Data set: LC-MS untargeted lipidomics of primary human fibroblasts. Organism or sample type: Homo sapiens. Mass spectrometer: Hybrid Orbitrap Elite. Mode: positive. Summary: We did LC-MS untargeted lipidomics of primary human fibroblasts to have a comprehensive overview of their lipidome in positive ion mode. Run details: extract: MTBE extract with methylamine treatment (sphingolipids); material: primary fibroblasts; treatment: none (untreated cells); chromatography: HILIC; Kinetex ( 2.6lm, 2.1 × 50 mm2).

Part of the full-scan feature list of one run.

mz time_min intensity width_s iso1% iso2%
356.299 2.84 6.0e3 18 - -
429.340 2.84 5.1e3 11 - -
630.479 2.86 1.8e4 6 32 -
414.358 2.86 1.7e4 42 - -
486.379 2.86 1.6e4 45 - -
342.264 2.86 1.4e4 10 - -
360.362 2.86 1.1e4 15 - -
584.415 2.86 1.1e4 75 - -
262.074 2.86 8.3e3 8 - -
738.550 2.86 8.1e3 21 - -
442.316 2.86 7.6e3 13 - -
442.389 2.86 7.5e3 11 - -
408.368 2.86 7.4e3 30 - -
244.191 2.86 7.1e3 11 - -
334.223 2.86 7.1e3 7 - -
598.468 2.86 6.8e3 20 - -
682.488 2.86 5.7e3 8 - -
456.405 2.86 5.3e3 7 - -
314.269 2.86 4.7e3 6 - -
402.321 2.87 1.5e4 72 - -
542.405 2.87 1.5e4 16 45 -
270.316 2.87 1.4e4 8 - -
402.285 2.87 8.5e3 56 - -
290.269 2.87 7.3e3 40 - -
307.238 2.87 6.8e3 8 - -
360.170 2.87 6.6e3 13 - -
710.519 2.87 6.2e3 9 - -
796.739 2.87 5.9e3 9 - -
389.346 2.87 5.3e3 31 - -
344.243 2.87 5.1e3 13 - -
372.275 2.87 4.9e3 5 - -
353.280 2.87 4.6e3 9 - -
456.368 2.89 2.0e4 86 - -
472.363 2.89 1.9e4 26 46 -
758.222 2.89 1.6e4 109 - -
333.335 2.89 1.0e4 7 - -
463.426 2.89 9.8e3 21 - -
557.424 2.89 8.7e3 7 - -
640.442 2.89 8.6e3 9 - -
876.803 2.89 8.3e3 9 - -
614.426 2.89 7.5e3 23 - -
906.260 2.89 7.4e3 24 - -
668.474 2.89 7.1e3 12 - -
596.452 2.89 7.0e3 89 - -
852.802 2.89 6.8e3 30 - -
458.420 2.89 5.9e3 16 - -
459.351 2.89 5.5e3 7 - -
810.755 2.89 4.4e3 9 - -
500.394 2.90 1.6e4 29 - -
328.011 2.90 1.2e4 21 - -
306.300 2.90 7.9e3 26 - -
400.097 2.90 7.9e3 19 - -
443.356 2.90 7.1e3 16 - -
654.458 2.90 6.2e3 16 - -
356.192 2.90 6.2e3 5 - -
205.086 2.90 5.9e3 9 - -
515.377 2.90 5.9e3 16 - -
448.350 2.90 5.8e3 26 - -
294.279 2.90 5.3e3 6 - -
367.268 2.90 4.1e3 12 - -
681.484 2.91 1.5e4 26 - -
396.314 2.91 1.2e4 9 - -
498.415 2.91 1.2e4 77 44 -
458.384 2.91 1.1e4 19 - -
490.337 2.91 7.5e3 8 - -
402.094 2.91 7.4e3 58 - -
474.379 2.91 7.2e3 19 - -
487.382 2.91 6.9e3 19 - -
370.332 2.91 6.3e3 11 - -
332.139 2.91 5.2e3 10 - -
776.574 2.91 5.2e3 5 - -
287.086 2.91 4.9e3 6 - -
386.290 2.91 4.7e3 7 - -
402.358 2.93 9.0e3 21 - -
261.181 2.93 7.6e3 7 - -
295.227 2.93 6.9e3 7 - -
268.139 2.93 6.0e3 7 - -
344.035 2.93 6.0e3 12 - -
486.415 2.93 5.9e3 13 - -
299.258 2.93 5.7e3 6 - -
460.327 2.93 5.7e3 11 - -
638.656 2.93 4.4e3 7 - -
502.374 2.94 8.6e3 40 - -
520.436 2.94 8.2e3 32 - -
620.489 2.94 4.9e3 7 - -
527.413 2.94 4.7e3 7 - -
980.278 2.94 4.5e3 9 - -
794.723 2.94 4.0e3 6 - -
271.202 2.95 1.5e4 6 - -
526.431 2.95 1.0e4 30 - -
612.447 2.95 9.9e3 79 - -
544.421 2.95 8.5e3 20 - -
380.337 2.95 7.3e3 8 - -
399.358 2.95 6.7e3 8 - -
298.274 2.95 6.3e3 20 - -
251.248 2.95 4.6e3 6 - -
478.389 2.97 2.3e4 84 - -
312.238 2.97 2.2e4 6 - -
298.222 2.97 1.6e4 6 - -
514.410 2.97 1.4e4 27 - -
326.254 2.97 1.1e4 12 - -
626.463 2.97 9.2e3 13 - -
537.165 2.97 7.6e3 28 - -
212.165 2.97 7.0e3 16 - -
822.755 2.97 5.7e3 7 - -
252.997 2.97 5.7e3 15 - -
277.144 2.97 5.4e3 12 - -
271.227 2.97 4.7e3 11 - -
388.342 2.98 1.7e4 26 - -
512.431 2.98 9.4e3 41 - -
388.269 2.98 7.8e3 7 - -
612.483 2.98 7.4e3 3 - -
628.442 2.98 6.5e3 22 - -
685.203 2.98 6.0e3 16 - -
696.505 2.98 5.9e3 7 - -
356.316 2.99 1.4e4 9 - -
431.356 2.99 5.8e3 8 - -
478.316 2.99 5.1e3 6 - -
254.186 3.01 1.9e4 5 - -
200.145 3.01 1.0e4 4 - -
484.384 3.01 1.0e4 13 - -
722.510 3.01 9.9e3 9 - -
314.305 3.01 7.9e3 2 - -
602.426 3.01 6.8e3 6 - -
558.436 3.01 6.6e3 13 - -
710.519 3.01 6.4e3 7 - -
357.263 3.01 6.4e3 7 - -
600.447 3.01 6.2e3 10 - -
283.175 3.01 6.0e3 11 - -
291.243 3.01 5.8e3 19 - -
838.785 3.01 5.4e3 6 - -
612.181 3.01 5.3e3 7 - -
350.326 3.01 4.8e3 7 - -
470.384 3.02 1.8e4 37 - -
716.552 3.02 1.6e4 7 34 -
338.233 3.02 1.2e4 18 - -
428.373 3.02 1.2e4 40 - -
379.332 3.02 6.7e3 12 - -
402.285 3.02 6.6e3 21 - -
353.252 3.02 6.5e3 3 - -
340.212 3.02 5.8e3 16 - -
325.144 3.02 5.7e3 9 - -
251.176 3.02 5.3e3 16 - -
349.285 3.02 5.2e3 8 - -
478.353 3.02 5.0e3 11 - -
627.466 3.02 4.6e3 7 - -
513.835 3.02 3.8e3 7 - -
217.107 3.04 1.5e4 39 - -
217.155 3.04 1.5e4 5 - -
206.243 3.04 1.2e4 6 - -
251.000 3.04 9.8e3 30 - -
393.291 3.04 8.0e3 8 - -
472.399 3.04 7.6e3 26 - -
626.426 3.04 7.4e3 20 - -
368.243 3.04 7.0e3 29 - -
205.086 3.04 5.9e3 8 - -
585.418 3.04 5.8e3 9 - -
289.274 3.05 8.5e3 31 - -
640.442 3.05 6.8e3 12 - -
526.374 3.05 6.2e3 25 - -
480.426 3.05 4.9e3 5 - -
586.395 3.05 4.7e3 7 - -
626.499 3.05 3.6e3 7 - -
401.345 3.06 7.4e3 7 - -
526.447 3.06 7.2e3 17 - -
528.410 3.06 6.9e3 8 - -
303.228 3.06 6.8e3 7 - -
356.192 3.06 5.7e3 3 - -
458.311 3.06 5.6e3 21 - -
201.020 3.06 5.0e3 4 - -
407.206 3.08 1.8e4 3 - -
339.264 3.08 6.9e3 19 - -
364.296 3.08 6.9e3 16 - -
488.394 3.08 6.6e3 11 - -
228.232 3.08 6.5e3 15 - -
237.170 3.08 4.1e3 9 - -
498.321 3.09 2.5e4 7 - -
450.285 3.09 8.5e3 4 - -
370.351 3.09 7.8e3 6 - -
600.410 3.09 7.8e3 26 - -
442.389 3.09 7.7e3 9 - -
356.291 3.09 5.9e3 3 - -
352.306 3.09 5.3e3 5 - -
362.197 3.09 4.5e3 7 - -
366.264 3.10 1.9e4 48 - -
554.441 3.10 1.0e4 27 - -
217.107 3.10 9.8e3 5 - -
554.405 3.10 9.5e3 16 - -
471.131 3.10 8.6e3 3 - -
471.387 3.10 5.4e3 14 - -
486.415 3.10 5.1e3 8 - -
276.269 3.12 6.4e3 40 - -
584.473 3.12 6.2e3 6 - -
470.420 3.12 5.5e3 11 - -
224.128 3.12 5.5e3 14 - -
538.162 3.12 5.0e3 10 - -
562.494 3.12 4.0e3 9 - -
383.363 3.13 2.0e4 7 - -
266.248 3.13 8.1e3 9 - -
314.233 3.13 7.8e3 28 - -
516.389 3.13 7.4e3 10 - -
571.461 3.13 5.9e3 7 - -
672.526 3.13 5.6e3 13 - -
467.420 3.13 5.2e3 25 - -
446.311 3.13 4.7e3 10 - -
429.377 3.13 4.6e3 18 - -
372.311 3.15 1.6e4 14 - -
674.505 3.15 1.5e4 6 - -
540.447 3.15 9.0e3 32 - -
542.441 3.15 7.1e3 36 - -
344.279 3.15 6.8e3 30 - -
656.473 3.15 6.2e3 12 - -
408.368 3.15 5.8e3 19 - -
372.223 3.15 5.7e3 9 - -
200.237 3.15 5.4e3 6 - -
546.363 3.15 4.9e3 7 - -
838.787 3.15 4.4e3 7 - -
264.085 3.15 4.2e3 4 - -
610.468 3.16 8.6e3 11 - -
436.269 3.16 7.7e3 9 - -
313.127 3.16 7.3e3 16 - -
381.348 3.16 7.1e3 8 - -
336.311 3.16 6.3e3 37 - -
398.338 3.16 5.9e3 8 - -
233.065 3.16 5.9e3 7 - -
378.227 3.16 3.7e3 4 - -
299.088 3.17 1.9e4 5 - -
722.527 3.17 1.8e4 21 67 -
496.269 3.17 1.1e4 6 - -
540.426 3.17 1.0e4 19 - -
722.510 3.17 9.6e3 9 - -
457.372 3.17 7.8e3 5 - -
833.241 3.17 7.3e3 30 - -
249.206 3.17 4.9e3 7 - -
215.080 3.19 1.8e4 19 - -
528.426 3.19 1.5e4 21 - -
570.457 3.19 1.1e4 13 - -
665.627 3.19 1.0e4 13 - -
456.238 3.19 8.0e3 5 - -
550.494 3.19 7.9e3 16 - -
640.615 3.19 6.9e3 30 - -
822.756 3.19 5.4e3 6 - -
459.351 3.19 5.1e3 6 - -
441.332 3.19 4.3e3 4 - -
256.202 3.20 1.7e4 5 - -
358.295 3.20 1.7e4 7 - -
484.399 3.20 1.6e4 33 - -
414.358 3.20 1.3e4 12 - -
237.233 3.20 1.0e4 22 - -
230.248 3.20 7.4e3 5 - -
318.279 3.20 6.5e3 13 - -
571.440 3.20 6.1e3 26 - -
850.786 3.20 4.7e3 12 - -
367.267 3.20 4.6e3 6 - -
321.254 3.21 2.0e4 5 - -
368.425 3.21 1.9e4 7 - -
450.358 3.21 1.6e4 21 - -
341.307 3.21 1.5e4 8 - -
506.420 3.21 1.4e4 21 38 -
217.107 3.21 9.2e3 4 - -
479.392 3.21 9.1e3 58 - -
366.348 3.21 8.2e3 4 - -
340.285 3.21 7.6e3 4 - -
572.436 3.21 6.4e3 11 - -
316.212 3.21 6.3e3 15 - -
352.304 3.21 5.9e3 11 - -
457.436 3.21 5.4e3 6 - -
254.196 3.21 4.6e3 10 - -
322.191 3.23 2.3e4 4 - -
234.222 3.23 1.3e4 44 - -
248.237 3.23 1.3e4 23 - -
265.264 3.23 1.0e4 19 - -
368.264 3.23 1.0e4 44 - -
269.295 3.23 9.8e3 5 - -
268.275 3.23 8.1e3 3 - -
213.123 3.23 7.9e3 18 - -
400.097 3.23 6.9e3 16 - -
738.550 3.23 6.7e3 20 - -
450.321 3.23 6.2e3 20 - -
536.478 3.24 2.3e4 13 - -
680.480 3.24 1.9e4 31 - -
326.378 3.24 1.7e4 19 - -
760.578 3.24 1.6e4 7 60 -
644.494 3.24 1.3e4 18 - -
227.223 3.24 9.2e3 4 - -
293.295 3.24 8.2e3 9 - -
321.326 3.24 7.9e3 7 - -
678.478 3.24 6.7e3 8 - -
340.259 3.24 6.1e3 21 - -
546.400 3.24 5.9e3 11 - -
487.382 3.24 5.7e3 5 - -
528.353 3.24 5.1e3 8 - -
220.206 3.26 1.4e4 30 - -
494.468 3.26 1.2e4 7 - -
373.350 3.26 1.1e4 18 - -
208.206 3.26 8.9e3 12 - -
458.420 3.26 6.1e3 24 - -
471.387 3.26 5.7e3 5 - -
398.363 3.27 1.4e4 16 - -
312.363 3.27 1.4e4 6 - -
219.174 3.27 1.3e4 6 - -
250.217 3.27 1.0e4 7 - -
402.094 3.27 7.4e3 17 - -
284.295 3.27 7.2e3 16 - -
624.640 3.27 6.7e3 9 - -
298.347 3.27 6.4e3 12 - -
472.326 3.27 5.7e3 4 - -
392.373 3.27 5.4e3 7 - -
201.142 3.28 2.0e4 15 - -
273.167 3.28 1.8e4 16 - -
463.317 3.28 1.5e4 8 - -
373.220 3.28 1.4e4 17 - -
360.113 3.28 1.3e4 12 - -
358.285 3.28 1.2e4 6 - -
307.311 3.28 1.0e4 7 - -
347.183 3.28 1.0e4 13 - -
452.394 3.28 9.8e3 11 - -
416.233 3.28 8.8e3 4 - -
381.311 3.28 8.7e3 4 - -
371.310 3.28 8.1e3 10 - -
218.212 3.28 7.6e3 5 - -
792.606 3.28 5.9e3 7 - -
453.785 3.28 5.8e3 12 - -
336.274 3.28 4.1e3 6 - -
200.201 3.30 1.3e4 6 - -
374.254 3.30 1.2e4 4 - -
290.269 3.30 1.0e4 14 - -
277.227 3.30 9.1e3 7 - -
431.399 3.30 7.4e3 11 - -
484.384 3.30 7.2e3 22 - -
476.321 3.30 6.5e3 21 - -
759.222 3.30 6.1e3 7 - -
266.248 3.30 5.5e3 11 - -
251.000 3.30 5.1e3 16 - -
645.498 3.30 4.5e3 9 - -
284.331 3.31 2.3e4 6 - -
211.200 3.31 1.9e4 5 - -
371.327 3.31 1.6e4 10 - -
466.436 3.31 1.5e4 6 34 -
212.118 3.31 1.3e4 15 - -
718.532 3.31 1.3e4 3 - -
305.157 3.31 1.2e4 4 - -
317.193 3.31 8.3e3 26 - -
482.405 3.31 7.7e3 22 - -
217.106 3.31 7.5e3 9 - -
330.008 3.31 6.1e3 13 - -
544.384 3.31 5.6e3 7 - -
282.228 3.31 5.2e3 7 - -
309.290 3.31 5.2e3 7 - -
516.389 3.31 4.5e3 5 - -
350.327 3.31 4.2e3 11 - -
710.519 3.31 3.9e3 3 - -
228.269 3.32 2.3e4 24 - -
342.249 3.32 2.0e4 4 - -
344.270 3.32 1.7e4 3 - -
370.280 3.32 1.2e4 6 - -
328.233 3.32 1.1e4 4 - -
268.212 3.32 9.1e3 32 - -
537.481 3.32 8.3e3 14 - -
356.316 3.32 7.8e3 4 - -
492.816 3.32 7.8e3 4 - -
438.379 3.32 6.8e3 28 - -
356.191 3.32 6.6e3 14 - -
788.609 3.32 4.4e3 8 - -
452.421 3.34 1.9e4 5 46 -
386.217 3.34 1.9e4 4 - -
388.394 3.34 9.9e3 24 - -
349.285 3.34 9.2e3 8 - -
441.332 3.34 7.1e3 16 - -
478.352 3.34 5.8e3 8 - -
340.298 3.34 5.7e3 13 - -
810.558 3.35 1.1e4 10 - -
309.265 3.35 1.1e4 4 - -
238.217 3.35 1.0e4 18 - -
368.243 3.35 6.5e3 13 - -
436.399 3.35 6.5e3 7 - -
298.222 3.35 6.1e3 25 - -
442.389 3.35 5.5e3 9 - -
1146.332 3.35 5.3e3 12 - -
279.280 3.35 4.7e3 12 - -
210.185 3.37 2.1e4 27 - -
208.154 3.37 1.9e4 4 - -
519.499 3.37 1.7e4 7 - -
354.311 3.37 1.3e4 13 - -
200.237 3.37 1.2e4 7 - -
625.551 3.37 1.0e4 4 - -
233.071 3.37 8.0e3 26 - -
374.186 3.37 7.7e3 18 - -
399.366 3.37 6.6e3 6 - -
484.363 3.37 5.5e3 3 - -
686.200 3.37 5.5e3 11 - -
253.191 3.37 4.3e3 7 - -
722.511 3.38 2.2e4 17 - -
269.208 3.38 2.2e4 4 - -
750.559 3.38 2.0e4 24 68 -
517.483 3.38 1.7e4 7 51 -
804.605 3.38 1.6e4 7 46 -
223.217 3.38 1.6e4 11 - -
409.362 3.38 1.4e4 3 - -
397.342 3.38 1.1e4 8 - -
